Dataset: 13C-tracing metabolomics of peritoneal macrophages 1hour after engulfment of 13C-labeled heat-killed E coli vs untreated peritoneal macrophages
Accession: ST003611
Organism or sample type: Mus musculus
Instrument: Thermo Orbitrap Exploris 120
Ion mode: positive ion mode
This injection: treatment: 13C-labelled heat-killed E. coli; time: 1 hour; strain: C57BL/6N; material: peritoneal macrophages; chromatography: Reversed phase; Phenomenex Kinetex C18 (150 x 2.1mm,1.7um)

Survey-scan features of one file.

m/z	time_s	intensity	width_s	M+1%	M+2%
118.528	21	8.0e5	12	-	-
181.996	21	9.0e4	4	-	-
182.990	21	8.0e4	6	-	-
184.986	21	8.1e5	3	-	-
119.029	21	7.3e4	2	-	-
98.016	21	9.7e4	2	-	-
100.014	22	2.6e5	21	-	-
101.012	22	8.9e4	4	-	-
88.509	22	7.8e5	4	4	76
303.884	22	1.8e5	23	-	-
78.999	23	9.4e4	4	-	-
87.506	23	7.2e4	6	-	-
82.537	23	8.2e5	8	-	-
199.988	23	4.2e5	21	-	-
114.972	23	2.6e5	19	-	-
112.018	23	8.4e5	4	-	-
88.509	23	7.4e5	1	-	-
161.970	24	1.3e5	3	-	-
119.029	24	7.8e4	2	-	-
143.959	24	1.3e5	7	-	-
101.012	24	7.7e4	2	-	-
184.986	25	8.1e5	3	-	-
119.029	25	7.0e4	3	-	-
174.977	25	6.4e4	17	-	-
448.291	26	1.4e5	22	-	-
70.012	26	4.0e5	16	-	-
131.974	26	1.2e6	6	-	-
88.509	26	8.8e5	9	-	-
101.012	26	1.1e5	2	-	-
131.974	27	1.2e6	3	-	-
282.910	27	2.6e5	23	15	-
115.964	27	2.6e5	8	-	-
156.991	27	1.7e5	5	-	-
161.970	27	1.4e5	4	-	-
148.977	28	3.8e5	28	-	-
119.029	28	7.2e4	3	-	-
204.967	28	1.8e5	28	-	-
184.961	28	9.5e4	27	-	-
485.812	28	8.0e4	32	-	-
112.018	28	8.2e5	8	-	-
